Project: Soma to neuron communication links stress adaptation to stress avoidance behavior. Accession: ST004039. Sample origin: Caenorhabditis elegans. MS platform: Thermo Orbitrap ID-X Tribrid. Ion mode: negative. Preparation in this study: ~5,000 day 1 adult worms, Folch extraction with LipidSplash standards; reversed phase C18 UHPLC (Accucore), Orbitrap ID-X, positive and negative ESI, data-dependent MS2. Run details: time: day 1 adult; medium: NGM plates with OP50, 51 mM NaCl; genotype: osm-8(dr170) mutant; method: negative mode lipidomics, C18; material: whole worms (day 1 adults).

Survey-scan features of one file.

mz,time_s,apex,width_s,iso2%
892.606,708,2.4e5,11,-
457.244,708,1.2e5,210,-
768.554,708,1.1e5,12,-
535.312,708,7.2e4,219,-
340.293,708,6.6e4,306,-
467.374,708,5.3e4,125,-
457.317,708,4.8e4,79,-
402.221,708,4.5e4,73,-
557.296,708,4.3e4,11,-
577.323,708,4.2e4,56,-
811.669,709,8.4e4,11,-
439.306,709,4.6e4,26,-
873.633,709,3.9e4,8,-
429.285,711,6.9e4,116,-
462.242,711,6.5e4,203,-
373.259,711,5.2e4,18,-
517.229,711,5.1e4,84,-
453.358,711,5.0e4,21,-
409.405,711,3.6e4,20,-
797.603,712,1.8e5,11,-
429.249,712,1.2e5,253,-
274.138,712,7.9e4,101,-
483.332,712,5.9e4,34,-
425.290,712,5.4e4,210,-
405.249,712,5.0e4,88,-
815.597,712,4.4e4,6,-
800.544,714,2.6e5,11,-
453.394,714,6.5e4,15,-
455.301,714,5.7e4,84,-
513.306,714,5.6e4,111,-
762.532,714,5.6e4,8,-
383.316,714,5.3e4,20,-
371.134,714,4.9e4,35,-
345.119,714,3.8e4,27,-
439.342,715,4.2e4,17,-
557.333,715,3.6e4,9,-
563.271,717,7.0e4,192,-
469.244,717,4.7e4,132,-
788.543,719,2.5e5,11,-
761.533,719,9.3e4,12,-
397.223,719,6.8e4,110,-
253.181,719,5.2e4,73,-
415.306,719,4.5e4,62,-
435.187,719,4.4e4,20,-
561.255,719,3.7e4,27,-
549.255,719,3.7e4,30,-
257.066,719,3.7e4,14,-
392.200,719,3.6e4,40,-
671.489,720,1.5e5,14,-
796.510,720,1.2e5,9,-
808.549,720,9.1e4,9,-
433.171,720,4.3e4,6,-
300.117,720,4.3e4,12,-
483.296,720,3.7e4,20,-
950.609,722,1.3e5,14,-
409.295,722,5.6e4,105,-
483.369,722,5.5e4,85,-
301.217,722,4.6e4,131,-
389.145,722,4.1e4,11,-
313.202,723,8.4e4,209,-
778.539,723,7.9e4,8,-
359.244,723,7.1e4,271,-
591.338,723,6.6e4,201,-
503.213,723,5.5e4,26,-
261.171,723,4.9e4,117,-
551.271,723,4.8e4,53,-
257.212,723,4.6e4,178,-
381.301,723,4.5e4,47,-
446.211,723,4.1e4,30,-
575.270,723,4.0e4,21,-
260.158,723,3.7e4,24,-
962.609,725,1.1e5,14,-
321.192,725,4.8e4,14,-
474.286,725,4.0e4,12,-
543.317,725,3.9e4,14,-
822.526,726,2.2e5,12,-
603.448,726,7.1e4,8,-
575.343,726,6.7e4,38,-
507.281,726,5.9e4,91,-
460.263,726,5.1e4,47,-
411.202,726,5.1e4,52,-
327.108,726,4.6e4,27,-
437.202,726,4.2e4,52,-
585.485,728,1.0e5,6,-
346.158,728,6.0e4,340,-
497.348,728,3.8e4,20,-
792.575,729,2.7e5,9,-
764.523,729,1.8e5,9,-
756.553,732,6.0e4,11,-
855.594,732,5.6e4,6,-
772.549,734,5.6e4,21,-
337.236,734,4.5e4,34,-
886.578,735,6.7e4,8,-
796.510,737,1.9e5,8,-
700.373,737,1.0e5,11,-
705.316,737,4.8e4,6,-
748.528,737,3.9e4,8,-
547.239,737,3.6e4,14,-
892.606,738,8.7e4,14,-
416.200,738,5.8e4,116,-
589.286,738,5.0e4,95,-
446.247,738,4.5e4,58,-
297.098,738,3.9e4,24,-
1486.085,740,1.2e5,9,68
395.316,740,5.1e4,99,-
321.192,740,4.8e4,136,-
357.264,740,4.5e4,111,-
455.374,740,4.3e4,12,-
474.242,740,4.2e4,11,-
543.317,740,4.0e4,8,-
401.290,740,4.0e4,81,-
478.274,740,3.9e4,8,-
436.227,740,3.6e4,29,-
358.159,740,3.6e4,11,-
758.533,741,1.2e5,12,-
485.312,741,5.4e4,113,-
537.346,741,4.5e4,38,-
469.317,741,4.0e4,15,-
816.575,743,1.2e5,11,-
806.547,743,5.0e4,11,-
469.244,743,4.6e4,56,-
603.302,743,4.5e4,38,-
432.953,743,3.9e4,21,-
833.565,744,1.2e5,17,-
411.238,744,4.2e4,56,-
607.333,744,3.9e4,26,-
761.533,746,1.2e5,14,-
994.596,746,7.5e4,17,-
479.249,746,5.3e4,95,-
331.212,746,5.1e4,32,-
545.333,746,5.0e4,17,-
571.312,746,4.3e4,23,-
483.369,747,4.2e4,12,-
376.205,747,3.9e4,38,-
734.512,749,2.4e5,9,-
767.603,749,1.2e5,11,-
297.047,749,1.0e5,9,-
894.621,749,7.9e4,9,-
383.316,749,4.1e4,20,-
790.538,751,2.7e5,9,-
834.526,751,7.6e4,8,-
314.077,751,5.2e4,6,-
295.155,751,5.2e4,44,-
517.229,751,4.9e4,58,-
551.307,751,4.7e4,15,-
289.998,751,4.2e4,18,-
435.187,751,4.1e4,23,-
497.348,751,4.0e4,32,-
477.307,751,3.6e4,32,-
257.176,752,9.4e4,29,-
311.113,752,6.4e4,478,-
559.348,752,5.6e4,72,-
826.559,752,5.1e4,6,-
425.254,752,3.7e4,12,-
273.171,754,6.3e4,158,-
476.258,754,4.8e4,61,-
448.227,754,4.5e4,110,-
439.379,754,4.3e4,32,-
589.359,754,4.3e4,53,-
443.247,755,2.6e5,12,-
863.564,755,2.2e5,15,-
808.549,755,1.5e5,9,-
455.301,755,5.0e4,24,-
577.286,755,4.8e4,133,-
525.379,755,4.3e4,18,-
372.174,755,4.3e4,21,-
520.284,755,4.2e4,18,-
455.192,755,4.0e4,14,-
617.317,755,3.9e4,14,-
309.134,755,3.7e4,38,-
928.529,757,7.5e4,9,-
389.145,757,4.0e4,46,-
362.190,757,3.9e4,26,-
503.213,757,3.9e4,23,-
864.611,758,1.1e5,9,-
798.564,758,1.0e5,12,-
820.615,758,9.7e4,6,-
659.489,760,2.2e5,12,-
429.322,760,4.3e4,41,-
883.582,761,5.5e4,6,-
713.512,761,5.4e4,8,-
254.220,761,4.6e4,44,-
344.179,761,3.8e4,26,-
962.609,763,1.8e5,9,-
720.354,763,9.7e4,8,-
327.108,763,3.8e4,12,-
786.565,764,1.1e5,12,-
270.252,764,4.3e4,90,-
587.307,764,4.2e4,9,-
485.311,764,4.0e4,47,-
433.171,764,3.6e4,35,-
848.541,766,9.7e4,9,-
784.511,766,4.7e4,9,-
481.229,766,4.1e4,20,-
860.541,767,8.2e4,6,-
317.976,767,4.1e4,21,-
436.182,767,3.7e4,21,-
894.621,769,9.7e4,11,-
543.462,769,5.7e4,6,-
392.200,769,3.9e4,15,-
